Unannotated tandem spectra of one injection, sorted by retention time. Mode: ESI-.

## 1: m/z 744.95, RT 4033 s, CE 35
strong (>30%): 680.99 508.28 507.33
medium (5-30%): 255.42 279.55 698.78 277.20 415.44 706.50 542.21

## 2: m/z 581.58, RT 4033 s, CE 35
strong (>30%): 381.10 535.52 281.03 562.89 563.58 537.36 538.40 564.22
medium (5-30%): 561.17 295.35

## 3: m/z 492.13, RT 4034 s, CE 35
strong (>30%): 456.17 454.21 445.27
medium (5-30%): 446.25 292.97
weak (<5%): 408.21 424.21 448.26 393.55 279.22

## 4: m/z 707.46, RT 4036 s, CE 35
strong (>30%): 279.19 277.27
medium (5-30%): 698.19 686.75 660.89 662.16 447.27 659.44 647.98 663.08

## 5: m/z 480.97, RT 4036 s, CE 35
strong (>30%): 281.01 445.26 435.38 331.05 462.32 419.45 463.49 478.23 423.03 447.22

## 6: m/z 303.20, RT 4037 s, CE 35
strong (>30%): 285.20

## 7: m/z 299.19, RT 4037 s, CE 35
strong (>30%): 281.16 237.17 255.22 263.16
medium (5-30%): 283.26 253.17 241.22 184.95
weak (<5%): 213.23 299.09

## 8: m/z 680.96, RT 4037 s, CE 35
strong (>30%): 607.26 608.55 619.16 653.38 555.36 431.56 637.76 661.09 350.19 636.12

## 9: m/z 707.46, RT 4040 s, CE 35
strong (>30%): 279.26 277.18
medium (5-30%): 664.13 445.21 661.07 687.03 447.41 689.10 602.69 607.04

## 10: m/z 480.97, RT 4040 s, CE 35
strong (>30%): 437.31 463.27 281.06 435.39 462.60
medium (5-30%): 331.16 393.25 245.09 413.20 169.14

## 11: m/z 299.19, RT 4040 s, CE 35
strong (>30%): 281.28 237.20 255.22 263.17
medium (5-30%): 282.98 253.23 279.04 239.28
weak (<5%): 211.15 184.95

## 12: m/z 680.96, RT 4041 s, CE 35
strong (>30%): 635.13 612.82 671.51 596.96 614.81 663.20 431.11 637.60 459.91 660.99

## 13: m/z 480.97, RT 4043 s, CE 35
strong (>30%): 281.04 437.21 435.16 463.13 421.27 331.05 444.69 462.23 245.09
medium (5-30%): 461.00

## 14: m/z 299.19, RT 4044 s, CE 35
strong (>30%): 281.15 237.20 263.16
medium (5-30%): 255.22 282.97 253.22 269.18 245.28 239.29
weak (<5%): 271.15

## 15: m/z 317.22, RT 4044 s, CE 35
strong (>30%): 299.22
medium (5-30%): 255.10
weak (<5%): 301.37 270.84

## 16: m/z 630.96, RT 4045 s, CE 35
strong (>30%): 584.89 612.13 613.57 456.37 231.33 586.36 589.63 368.92
medium (5-30%): 459.42 587.19

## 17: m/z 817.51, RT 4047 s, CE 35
strong (>30%): 537.28
medium (5-30%): 778.75 485.24 797.08 529.99 794.80 721.34 538.41 771.56 562.54

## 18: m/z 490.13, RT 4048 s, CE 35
strong (>30%): 454.21
weak (<5%): 472.48 444.11 446.43 452.22 430.15 443.10

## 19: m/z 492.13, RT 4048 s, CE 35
strong (>30%): 456.27 445.32 454.22 446.37
medium (5-30%): 477.18
weak (<5%): 427.28 464.71 402.48 448.87 428.09

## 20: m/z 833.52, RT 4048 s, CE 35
strong (>30%): 577.27 553.25 813.36 815.34 789.05 241.25 489.39 790.74 770.16 255.67

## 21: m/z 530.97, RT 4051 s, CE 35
strong (>30%): 381.04 281.07 486.50 512.94 484.21
medium (5-30%): 487.17 511.60 494.40 441.03 331.24

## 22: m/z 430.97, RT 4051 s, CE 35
strong (>30%): 412.27 281.10 387.22 259.36 316.14
medium (5-30%): 415.08 169.05 233.39 386.39 373.10

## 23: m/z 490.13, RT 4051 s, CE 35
strong (>30%): 454.17
medium (5-30%): 444.36 472.39 471.49 393.86
weak (<5%): 452.13 344.34 454.86 312.95 299.41

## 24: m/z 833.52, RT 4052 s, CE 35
strong (>30%): 774.78 571.43 255.22 390.93 463.38 801.34 789.08 525.08 279.30 553.19

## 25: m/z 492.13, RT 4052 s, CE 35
strong (>30%): 456.17 445.38 454.25
medium (5-30%): 446.46 473.27 474.22
weak (<5%): 267.14 447.52 394.43 437.90

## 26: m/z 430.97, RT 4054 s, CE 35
strong (>30%): 412.15 385.20 280.97 413.49 168.96 431.01 386.45 387.06 411.04 181.22

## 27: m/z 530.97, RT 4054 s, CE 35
strong (>30%): 281.02 331.02 513.25 512.20 484.43
medium (5-30%): 383.86 400.12 231.11 531.16 486.35

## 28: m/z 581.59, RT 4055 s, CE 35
strong (>30%): 535.29 484.89 563.37 381.03 465.57 446.45 451.12 564.27 462.36
medium (5-30%): 331.35

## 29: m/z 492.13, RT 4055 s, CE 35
strong (>30%): 456.30 445.44 454.29 446.41
medium (5-30%): 474.66 293.06
weak (<5%): 460.37 457.45 466.72 469.86

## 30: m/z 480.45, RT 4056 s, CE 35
strong (>30%): 281.09 331.15 309.13 443.86 436.27 419.58 437.21
medium (5-30%): 218.83 408.00 169.17

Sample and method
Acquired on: LTQ-FT (Thermo Fisher Scientific)
Run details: blank injection
Dataset: LC-MS analysis of parsley
